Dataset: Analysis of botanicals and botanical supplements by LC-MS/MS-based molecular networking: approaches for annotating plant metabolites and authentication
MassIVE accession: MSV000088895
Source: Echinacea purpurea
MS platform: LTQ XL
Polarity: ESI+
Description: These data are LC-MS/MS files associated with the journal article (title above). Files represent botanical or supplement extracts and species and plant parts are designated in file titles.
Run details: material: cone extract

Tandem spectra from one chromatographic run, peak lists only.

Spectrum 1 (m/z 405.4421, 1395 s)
intense [>50%] | 349.286
moderate [10-50%] | 281.254, 253.315, 321.302, 227.051, 201.119, 199.121, 175.013, 335.301, 323.342, 241.249, 377.292, 295.265, 213.112, 215.251, 187.087, 267.224, 255.197, 173.111, 307.251, 229.168, 283.246

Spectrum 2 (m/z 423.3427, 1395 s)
intense [>50%] | 405.431
moderate [10-50%] | 217.130, 201.155
faint [<10%] | 215.151, 177.145, 253.270, 203.010, 321.277, 281.317

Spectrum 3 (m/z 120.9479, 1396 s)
intense [>50%] | 92.840
moderate [10-50%] | 78.778, 104.965

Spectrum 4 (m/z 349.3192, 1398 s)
intense [>50%] | 307.229, 293.175, 291.289, 331.076
moderate [10-50%] | 289.196, 233.122, 267.186, 199.027, 320.917, 225.194, 106.861, 173.203, 265.117, 171.049, 211.251, 196.975, 169.172, 185.071, 144.947, 305.263, 167.010, 153.060

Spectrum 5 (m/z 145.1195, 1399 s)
intense [>50%] | 116.928
moderate [10-50%] | 129.930, 104.967
faint [<10%] | 90.953, 142.859

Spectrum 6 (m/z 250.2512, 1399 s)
intense [>50%] | 167.087
moderate [10-50%] | 109.039, 176.990, 149.072, 194.232, 106.966, 152.103, 135.113, 92.950, 80.978
faint [<10%] | 121.000, 165.939, 168.098, 159.033, 79.021, 151.035

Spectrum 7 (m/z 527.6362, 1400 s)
intense [>50%] | 509.430
moderate [10-50%] | 492.542, 377.169, 507.552, 491.526, 450.032, 373.261, 390.774, 510.398
faint [<10%] | 453.478, 329.089, 479.429, 469.318, 270.334, 341.373, 457.495, 333.005, 481.294, 440.093, 459.220, 400.723, 411.106

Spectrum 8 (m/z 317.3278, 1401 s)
intense [>50%] | 299.326
moderate [10-50%] | 261.265, 259.207, 229.120, 198.787, 257.007, 273.084, 287.207, 200.867
faint [<10%] | 289.240, 245.979, 215.099, 204.031, 285.134, 187.215, 273.954, 205.195, 302.082, 122.999, 239.170, 126.923, 189.059

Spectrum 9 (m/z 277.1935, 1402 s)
intense [>50%] | 235.095
moderate [10-50%] | 178.998, 135.029, 221.129, 259.257, 149.022
faint [<10%] | 120.954, 241.203, 106.989, 177.187, 144.970, 162.986, 159.153, 173.199, 195.048, 189.127, 209.076, 203.229, 231.210, 92.994, 151.032

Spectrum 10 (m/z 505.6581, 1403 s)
intense [>50%] | 487.500, 459.257, 445.546, 488.592
moderate [10-50%] | 469.184, 496.355, 281.102, 387.186, 437.291, 392.425, 286.939, 489.226, 283.201, 293.241, 438.299, 377.823, 177.086, 361.432, 260.871, 475.353, 418.459, 333.245

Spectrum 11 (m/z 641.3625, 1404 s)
intense [>50%] | 516.562
moderate [10-50%] | 623.474, 621.627, 581.501
faint [<10%] | 622.408, 635.994, 615.498, 582.931, 525.216

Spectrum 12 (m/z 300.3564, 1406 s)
intense [>50%] | 230.028
moderate [10-50%] | 144.868, 142.961, 171.068, 184.988, 130.924, 157.059, 128.939, 186.983, 116.945
faint [<10%] | 90.881, 104.979, 159.015, 114.904, 118.973, 188.125, 272.068, 142.065, 213.169, 167.070, 180.052, 170.005

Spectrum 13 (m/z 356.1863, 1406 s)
intense [>50%] | 268.064, 338.281, 267.054
faint [<10%] | 251.157, 263.189, 320.126, 332.866

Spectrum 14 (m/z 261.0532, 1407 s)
intense [>50%] | 243.124
moderate [10-50%] | 231.174, 173.147, 145.073, 206.080, 177.184, 203.167, 123.078, 133.158, 224.824, 142.821, 159.009, 219.266, 198.906
faint [<10%] | 187.067, 153.041, 159.853, 109.014, 104.963, 94.926, 226.050, 149.075

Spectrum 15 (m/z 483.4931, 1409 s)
intense [>50%] | 406.138, 441.911
moderate [10-50%] | 221.131, 199.048, 465.295, 454.665, 425.086, 210.912, 174.835, 448.416, 414.915, 357.286, 295.084, 438.342, 309.264, 409.285, 181.067, 355.392
faint [<10%] | 243.116, 473.983, 177.005, 253.252

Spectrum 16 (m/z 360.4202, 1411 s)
intense [>50%] | 240.206, 118.908
moderate [10-50%] | 268.318
faint [<10%] | 342.424, 116.919

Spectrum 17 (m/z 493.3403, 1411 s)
intense [>50%] | 381.292
moderate [10-50%] | 243.231, 259.113, 375.245, 421.424
faint [<10%] | 170.947, 214.899, 425.248, 276.971, 199.208, 457.541, 475.377, 359.315, 367.344, 333.143, 405.224, 287.074

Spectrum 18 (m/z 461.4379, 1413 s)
intense [>50%] | 443.417, 384.414
moderate [10-50%] | 374.776, 403.296, 401.301, 176.986, 392.934, 221.193, 243.047, 345.296, 287.242, 452.347, 301.170, 264.992, 444.528
faint [<10%] | 387.464, 336.920, 132.843, 415.461, 305.158, 249.243, 350.983

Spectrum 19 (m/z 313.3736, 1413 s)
intense [>50%] | 295.118, 257.311, 254.992
moderate [10-50%] | 196.823, 253.137, 274.859, 94.960, 259.201, 155.059, 182.973, 225.030, 141.036, 271.266, 233.872, 228.054
faint [<10%] | 217.107, 177.015, 173.148, 208.840, 271.948, 166.984, 230.944

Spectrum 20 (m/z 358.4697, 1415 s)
intense [>50%] | 340.301, 317.126
moderate [10-50%] | 258.240, 270.158, 268.901, 301.173, 286.264, 130.957, 216.194
faint [<10%] | 262.895, 210.093, 341.297, 223.127, 266.146, 184.159, 299.164, 183.166, 298.267, 287.698

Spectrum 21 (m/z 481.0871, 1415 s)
intense [>50%] | 472.318
moderate [10-50%] | 395.315, 472.935, 331.168
faint [<10%] | 287.232, 210.080, 232.156

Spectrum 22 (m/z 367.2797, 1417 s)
intense [>50%] | 348.402, 244.054, 244.900
moderate [10-50%] | 309.179, 307.314, 249.226, 299.229, 223.077, 162.938
faint [<10%] | 310.182, 311.218, 278.978, 339.391, 243.141, 124.069, 226.177, 180.997, 269.159, 331.344, 209.118

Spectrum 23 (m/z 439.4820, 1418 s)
intense [>50%] | 362.123, 221.179
moderate [10-50%] | 421.324, 393.303, 365.211, 242.955, 199.072, 381.177, 395.278
faint [<10%] | 417.489, 320.985, 225.146, 318.990, 265.138, 235.082, 415.327, 293.256, 164.945

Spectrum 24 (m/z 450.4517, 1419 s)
intense [>50%] | 373.206
moderate [10-50%] | 210.107, 188.031, 231.991, 309.132, 254.065, 377.297, 265.067, 287.098
faint [<10%] | 338.361, 419.511, 327.257, 276.061, 165.967, 243.131, 177.058, 428.158, 300.807, 199.030, 329.203, 333.193, 133.036

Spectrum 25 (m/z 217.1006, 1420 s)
intense [>50%] | 161.060, 146.995, 189.088, 174.913, 174.201, 199.095, 133.133, 90.877
moderate [10-50%] | 142.834, 108.934, 129.090, 118.860, 62.966, 120.840, 106.943, 154.945, 173.089, 135.051, 97.029, 105.052, 93.036, 94.883

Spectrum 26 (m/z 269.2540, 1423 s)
intense [>50%] | 251.226
moderate [10-50%] | 211.269, 198.908, 227.192, 233.142, 187.053, 212.984, 181.120, 235.222, 240.964
faint [<10%] | 166.997, 200.948, 197.239, 187.922, 157.052, 108.969, 222.937, 153.076, 208.989, 215.032, 236.247, 161.020

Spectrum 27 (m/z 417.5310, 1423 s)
intense [>50%] | 340.348, 399.407
moderate [10-50%] | 221.128, 265.075, 357.415, 283.307, 303.359, 199.100, 348.840, 187.187, 318.246, 381.208, 331.090, 243.170, 371.162, 319.216, 176.875, 260.933, 275.083, 287.150, 213.050
faint [<10%] | 133.106

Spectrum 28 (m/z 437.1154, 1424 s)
intense [>50%] | 428.256
moderate [10-50%] | 428.882, 351.167
faint [<10%] | 254.181

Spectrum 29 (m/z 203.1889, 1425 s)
intense [>50%] | 147.071, 161.021
moderate [10-50%] | 132.983, 175.046, 121.008, 106.940, 108.990, 118.955, 94.870, 185.040, 104.936
faint [<10%] | 80.899, 92.953

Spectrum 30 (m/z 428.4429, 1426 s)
intense [>50%] | 351.152
moderate [10-50%] | 210.132, 287.076, 187.958, 253.826
faint [<10%] | 265.239, 166.046, 133.006, 351.813, 186.016, 309.297, 243.148, 377.232, 316.252, 410.252, 419.345, 184.907, 307.127, 327.259, 231.998, 406.213, 177.024

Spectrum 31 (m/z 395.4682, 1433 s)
intense [>50%] | 318.232
moderate [10-50%] | 221.075, 377.410, 321.261, 335.292, 337.100, 155.025, 333.367, 208.223, 289.170, 255.261
faint [<10%] | 176.903, 216.967, 163.079, 354.265, 279.144, 265.217, 250.933, 130.874, 185.047

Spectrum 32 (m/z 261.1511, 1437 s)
intense [>50%] | 243.191, 247.111
moderate [10-50%] | 162.945, 225.287, 175.001, 177.001, 246.107, 201.167, 202.202, 207.250, 108.983
faint [<10%] | 233.269, 193.140, 216.939, 159.932, 231.023, 119.015, 218.963, 94.900

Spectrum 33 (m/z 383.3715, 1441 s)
intense [>50%] | 327.205
moderate [10-50%] | 267.099, 281.105
faint [<10%] | 207.039, 328.101

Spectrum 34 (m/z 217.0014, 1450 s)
intense [>50%] | 175.089, 146.975, 160.942
moderate [10-50%] | 188.966, 158.983, 199.073, 177.224, 119.014, 117.118, 108.954, 173.996
faint [<10%] | 143.113, 134.917, 172.892, 163.118, 148.885, 107.063, 189.797

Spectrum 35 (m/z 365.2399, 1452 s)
intense [>50%] | 243.061
moderate [10-50%] | 347.371, 305.196, 307.137, 319.155
faint [<10%] | 263.217, 249.243

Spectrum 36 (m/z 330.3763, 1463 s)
intense [>50%] | 231.236, 259.181, 313.218
moderate [10-50%] | 120.948, 217.188, 147.006, 135.040, 160.999, 174.999, 285.264, 148.997, 241.112, 229.260, 132.928, 185.075, 257.210, 145.078, 158.983, 199.161, 189.100, 173.073, 118.961

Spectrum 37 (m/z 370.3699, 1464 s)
intense [>50%] | 148.923, 352.398
moderate [10-50%] | 326.276, 324.157, 327.982, 353.302, 312.090, 256.168, 197.948, 258.899
faint [<10%] | 252.815, 182.054, 281.110, 338.367, 121.159, 327.005, 296.366, 307.943

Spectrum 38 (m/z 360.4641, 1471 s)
intense [>50%] | 240.183, 118.919
moderate [10-50%] | 242.282
faint [<10%] | 268.298, 116.851

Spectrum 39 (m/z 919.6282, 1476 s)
intense [>50%] | 663.444
moderate [10-50%] | 659.434, 501.310, 757.566
faint [<10%] | 497.467

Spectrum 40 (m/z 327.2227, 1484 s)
intense [>50%] | 179.099, 177.121, 214.859, 309.122, 239.257
moderate [10-50%] | 132.914, 291.211, 211.085, 251.013, 152.942, 199.137, 195.237, 230.275, 183.097, 189.141, 245.186, 160.074, 261.113, 270.995, 233.023, 285.311, 175.152

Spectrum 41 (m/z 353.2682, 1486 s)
intense [>50%] | 261.199
moderate [10-50%] | 243.254, 335.361
faint [<10%] | 279.190, 263.188, 317.348, 173.104, 135.054, 163.152

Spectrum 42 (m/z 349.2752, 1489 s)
intense [>50%] | 195.125
moderate [10-50%] | 177.057, 132.921, 331.335
faint [<10%] | 307.094, 305.298, 303.158

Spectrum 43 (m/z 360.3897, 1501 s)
intense [>50%] | 240.222, 118.926
moderate [10-50%] | 242.176
faint [<10%] | 117.008, 342.331

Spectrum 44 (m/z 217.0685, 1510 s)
intense [>50%] | 175.063, 147.079, 161.136, 188.996, 199.147
moderate [10-50%] | 143.003, 129.032, 158.844, 157.133, 175.963, 117.014, 108.902
faint [<10%] | 201.994, 132.993, 171.196, 105.085, 202.985, 174.043, 187.183, 173.000, 134.869, 176.838

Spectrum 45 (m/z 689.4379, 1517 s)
intense [>50%] | 630.293, 657.325
moderate [10-50%] | 571.378
faint [<10%] | 661.370, 671.260, 543.333

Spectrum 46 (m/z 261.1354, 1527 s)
intense [>50%] | 243.099, 246.191, 206.002, 165.028
moderate [10-50%] | 247.114, 177.057, 145.998, 233.230, 163.183, 220.058, 231.096, 148.899, 191.211, 219.218, 105.132, 159.041, 205.074, 186.874, 185.080, 225.007, 200.848, 188.206

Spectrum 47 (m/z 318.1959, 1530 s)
intense [>50%] | 205.182, 203.184, 231.192, 120.957
moderate [10-50%] | 135.001, 149.085, 213.133, 189.140, 210.142, 123.007, 109.002, 106.903, 224.247
faint [<10%] | 95.035, 238.229, 163.037, 133.072, 300.303, 208.172, 248.157, 161.151, 144.951

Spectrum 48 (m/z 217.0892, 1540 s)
intense [>50%] | 147.112, 174.954, 133.019, 161.045
moderate [10-50%] | 199.042, 121.054, 189.099, 177.157, 128.977, 118.898, 157.169, 200.225, 187.998, 176.185
faint [<10%] | 158.886, 116.891, 134.937, 95.121, 109.075, 106.995, 145.848, 163.002

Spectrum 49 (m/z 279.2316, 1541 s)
intense [>50%] | 261.138, 243.165
moderate [10-50%] | 123.009, 223.100, 108.955, 195.131, 208.999, 201.158, 137.079, 187.003, 181.084, 162.994, 237.166, 173.150, 150.986, 176.967, 80.880, 165.100, 149.056, 205.166, 147.161, 219.232

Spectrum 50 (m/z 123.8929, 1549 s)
intense [>50%] | 82.095, 106.974
moderate [10-50%] | 96.955, 80.105, 81.030, 109.111, 95.942
faint [<10%] | 71.914, 68.024

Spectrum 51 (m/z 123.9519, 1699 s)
intense [>50%] | 96.990
moderate [10-50%] | 108.931, 55.017, 107.109, 67.926, 95.937

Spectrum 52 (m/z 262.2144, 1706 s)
intense [>50%] | 203.130
moderate [10-50%] | 244.203, 227.173, 146.921, 245.081, 185.093, 187.095, 220.107
faint [<10%] | 145.001, 246.975, 131.034, 119.020, 260.191, 206.187, 133.022, 105.069, 201.933, 157.000, 201.136, 160.957

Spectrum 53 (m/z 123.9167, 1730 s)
intense [>50%] | 81.869
moderate [10-50%] | 80.988, 106.893, 109.035

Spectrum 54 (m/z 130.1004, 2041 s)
intense [>50%] | 73.904
moderate [10-50%] | 88.982, 56.977

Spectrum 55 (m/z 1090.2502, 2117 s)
intense [>50%] | 976.267
moderate [10-50%] | 1061.475, 962.772, 834.118, 577.601, 990.662, 947.807
faint [<10%] | 1001.807, 961.794, 983.116, 547.301, 1031.183, 1047.529, 977.014

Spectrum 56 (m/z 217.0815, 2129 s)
intense [>50%] | 174.985
moderate [10-50%] | 170.984, 132.927, 161.053, 146.992, 189.214, 199.211, 173.126, 165.008, 128.971, 119.068, 158.888, 173.826, 148.879, 120.864, 117.094, 123.130, 108.846, 201.206
faint [<10%] | 200.109, 134.971, 158.143

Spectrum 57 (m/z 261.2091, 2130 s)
intense [>50%] | 243.144, 206.085, 247.016
moderate [10-50%] | 179.204, 165.084, 203.007, 202.089, 191.135, 215.072, 201.117, 163.070, 175.965, 146.155, 134.002
faint [<10%] | 200.044, 244.104, 231.228, 116.871, 205.100, 108.897, 245.956, 225.035

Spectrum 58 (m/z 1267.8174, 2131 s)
intense [>50%] | 1221.758
moderate [10-50%] | 1176.499, 1244.523, 973.653, 1125.975, 1155.816, 880.696, 1168.713, 1219.658, 639.133, 1222.936, 1213.956, 1239.591
faint [<10%] | 1123.687, 1151.007

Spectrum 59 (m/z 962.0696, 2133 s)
intense [>50%] | 683.437, 681.501, 682.508
moderate [10-50%] | 684.496, 521.426, 944.429, 799.579
faint [<10%] | 520.461, 519.482, 947.315, 939.067

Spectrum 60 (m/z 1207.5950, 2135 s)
intense [>50%] | 1184.105, 1187.420, 1168.077
moderate [10-50%] | 1192.308, 1177.673, 1189.809, 1161.559, 1188.192, 1162.965, 1201.756, 1178.516, 1160.502, 1179.440, 1172.599, 1171.363, 701.682, 1148.083, 1192.960, 1110.397
faint [<10%] | 1107.017, 1154.647, 1142.071

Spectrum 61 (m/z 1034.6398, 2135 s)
intense [>50%] | 1019.333, 1019.998
moderate [10-50%] | 1022.349, 1015.002, 1011.010, 975.395, 989.896, 995.538, 988.633, 998.815, 1004.633, 956.876, 1010.247, 1014.344, 884.200, 976.476, 910.200, 965.418, 960.509, 940.185, 946.422, 1002.704

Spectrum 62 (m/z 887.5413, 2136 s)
intense [>50%] | 872.318, 873.072
moderate [10-50%] | 875.444, 857.963, 867.672, 828.591, 864.375, 847.287, 863.482, 848.193, 877.577, 841.295, 843.443, 771.725, 603.563, 840.446, 856.551, 858.783
faint [<10%] | 631.679, 852.432, 868.511, 855.687

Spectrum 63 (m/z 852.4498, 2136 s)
intense [>50%] | 837.427, 823.060, 828.571, 840.558, 813.340
moderate [10-50%] | 838.047, 793.847, 842.906, 817.146, 823.736, 829.577, 805.029, 784.614, 818.875, 664.306, 794.562, 771.942, 832.906, 785.429
faint [<10%] | 816.205, 821.476, 671.716
